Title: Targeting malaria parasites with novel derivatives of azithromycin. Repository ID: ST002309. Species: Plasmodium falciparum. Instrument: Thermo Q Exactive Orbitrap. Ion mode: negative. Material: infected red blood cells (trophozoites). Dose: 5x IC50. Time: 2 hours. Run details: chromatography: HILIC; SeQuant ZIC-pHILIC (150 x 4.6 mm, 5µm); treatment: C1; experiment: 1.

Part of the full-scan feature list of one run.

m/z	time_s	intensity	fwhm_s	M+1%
344.046	895	1.4e5	9	14
477.083	895	5.4e4	7	-
122.968	896	1.7e5	48	-
558.065	896	6.8e4	12	-
499.064	896	5.6e4	8	-
384.038	896	5.0e4	8	-
338.038	896	4.8e4	8	-
350.041	896	3.7e4	13	-
455.101	897	8.8e4	9	-
365.100	897	5.8e4	15	-
483.078	897	5.8e4	15	-
293.952	897	4.1e4	14	-
509.082	897	3.7e4	12	-
521.046	897	3.5e4	4	-
259.977	898	2.7e5	15	-
451.041	898	4.0e4	13	-
360.020	898	3.7e4	8	-
227.980	898	3.6e4	15	-
664.102	898	3.5e4	10	-
331.014	898	2.9e5	12	12
132.041	898	1.6e5	15	-
132.044	898	1.1e5	9	-
642.120	898	9.9e4	12	-
299.969	898	7.4e4	15	-
571.083	898	5.7e4	13	-
251.990	898	5.7e4	15	-
461.096	898	5.4e4	15	-
267.072	898	5.4e4	16	-
309.082	898	5.2e4	17	-
304.044	899	1.2e5	11	-
346.987	899	1.1e5	12	9
464.051	899	9.4e4	10	-
486.033	899	7.9e4	9	-
480.023	899	6.6e4	10	-
371.007	899	6.4e4	13	-
549.101	899	4.9e4	14	-
520.120	899	4.1e4	11	-
217.008	899	4.0e4	16	-
498.138	899	3.5e4	7	-
775.158	899	3.5e4	3	-
810.536	900	3.0e5	17	47
442.069	900	2.5e5	9	13
428.027	900	1.8e5	14	15
216.013	900	1.7e5	15	-
209.979	900	1.6e5	17	-
265.068	900	1.5e5	10	-
343.118	900	1.1e5	14	-
187.988	900	9.6e4	14	-
401.016	900	7.7e4	18	-
458.042	900	7.3e4	9	-
237.995	900	6.8e4	14	-
619.071	900	5.7e4	7	-
584.078	900	5.1e4	10	60
618.359	900	4.8e4	35	-
597.089	900	4.4e4	7	-
502.005	900	4.3e4	7	-
189.989	900	4.1e4	10	-
503.027	900	4.0e4	13	-
365.941	900	3.6e4	14	-
657.026	900	3.6e4	8	-
326.026	901	1.8e5	13	-
620.138	901	1.2e5	12	-
133.028	901	8.6e4	15	-
481.046	901	5.7e4	10	-
174.041	901	3.8e4	13	-
413.216	902	1.4e5	15	-
348.008	902	5.2e4	13	-
635.043	902	3.6e4	8	-
169.986	903	2.2e5	15	-
303.025	903	2.2e5	11	10
132.039	903	1.3e5	14	-
275.950	903	1.2e5	16	-
325.007	903	9.6e4	13	-
586.372	903	9.3e4	14	-
192.989	903	9.2e4	18	-
155.016	903	5.9e4	16	-
553.138	903	3.7e4	8	-
113.036	904	1.5e5	5	-
132.022	904	1.4e5	6	-
132.049	904	1.3e5	7	-
617.356	904	1.2e5	44	-
102.056	904	8.9e4	11	-
237.125	904	6.1e4	73	-
132.009	904	6.1e4	9	-
467.071	904	5.9e4	11	-
103.999	904	4.5e4	93	-
116.929	904	4.5e4	59	-
315.943	904	4.0e4	15	-
398.118	905	1.2e5	11	17
132.017	905	7.1e4	14	-
441.085	905	5.7e4	6	-
420.100	905	5.7e4	11	-
417.163	906	8.4e4	15	-
330.030	906	7.9e4	10	-
489.053	906	6.0e4	11	-
478.051	906	3.8e4	10	-
324.020	906	3.8e4	9	-
286.066	907	2.5e5	10	-
290.044	908	1.8e5	15	-
308.048	908	1.4e5	10	11
229.012	908	1.0e5	18	-
300.049	908	7.5e4	16	-
346.003	908	6.4e4	9	-
548.313	908	4.5e4	24	-
302.040	908	3.8e4	9	-
414.219	908	3.8e4	5	-
462.083	908	3.5e4	7	-
209.070	909	1.2e5	15	-
356.016	909	8.5e4	13	-
569.265	909	4.0e4	36	-
114.020	910	1.5e5	24	-
265.081	911	1.8e5	17	14
419.116	911	4.7e4	9	-
202.120	911	4.2e4	11	-
251.006	911	3.7e4	11	-
583.383	912	2.4e5	12	-
244.102	912	2.1e5	17	17
258.993	912	1.6e5	13	-
397.134	912	7.4e4	9	-
187.004	912	6.6e4	14	-
176.044	912	6.3e4	46	-
308.098	912	4.6e4	10	-
193.021	913	2.9e5	13	-
215.029	913	1.8e5	15	-
169.002	913	1.5e5	15	-
809.551	913	9.9e4	11	-
345.010	913	7.5e4	13	-
231.003	913	7.5e4	15	-
307.065	913	7.1e4	10	-
281.055	913	6.8e4	15	-
166.958	913	6.6e4	43	-
298.985	913	6.2e4	12	-
263.100	913	5.2e4	10	-
477.066	913	5.1e4	9	-
342.134	913	4.1e4	10	-
380.931	913	3.6e4	15	-
628.056	914	2.1e5	13	20
274.967	914	1.5e5	14	-
301.056	914	6.5e4	8	-
237.011	914	5.7e4	13	-
314.959	914	5.6e4	14	-
329.045	914	5.2e4	11	-
206.047	914	5.0e4	28	-
303.035	914	4.0e4	12	-
320.090	914	4.0e4	12	-
250.037	914	4.0e4	29	-
208.995	915	1.6e5	13	-
217.083	916	1.8e5	15	6
232.046	916	1.6e5	14	-
716.475	916	5.2e4	46	28
304.061	916	5.1e4	17	-
252.985	916	4.9e4	12	-
140.978	917	1.2e5	46	-
320.052	917	9.9e4	15	-
299.073	917	9.8e4	15	-
666.012	917	4.7e4	13	-
650.039	917	4.6e4	15	-
302.534	918	1.3e5	15	-
206.950	918	1.2e5	27	-
228.932	918	8.5e4	25	-
644.030	918	7.8e4	14	25
162.960	918	5.8e4	16	-
313.081	919	6.4e4	15	-
290.941	919	6.2e4	14	-
184.968	921	1.7e5	46	-
148.531	921	7.1e4	17	-
222.915	921	6.0e4	25	-
214.049	922	1.6e5	15	-
156.943	922	9.9e4	45	-
283.021	922	9.2e4	12	-
339.179	922	7.5e4	37	-
336.026	922	5.0e4	12	-
259.023	923	1.4e5	15	-
446.038	923	1.1e5	14	18
310.878	923	8.4e4	16	-
258.039	923	5.5e4	13	-
288.896	923	4.1e4	13	-
358.008	923	3.5e4	12	-
244.906	924	1.8e5	19	-
679.503	924	6.5e4	62	-
298.995	924	4.6e4	12	-
206.911	924	3.7e4	14	-
138.942	925	2.6e5	37	-
260.880	925	1.6e5	27	-
326.852	925	9.0e4	15	-
90.971	925	6.7e4	71	-
369.022	925	6.2e4	12	-
304.871	925	5.7e4	17	-
266.011	925	3.6e4	34	-
274.105	926	1.1e5	17	-
469.986	926	6.6e4	12	-
384.996	926	4.0e4	11	-
366.844	926	4.0e4	13	-
246.146	927	1.9e5	16	16
291.058	927	6.0e4	12	-
238.889	927	5.9e4	23	-
373.004	927	5.6e4	12	-
181.072	927	5.1e4	29	-
501.934	927	3.6e4	12	-
182.931	928	1.1e5	35	-
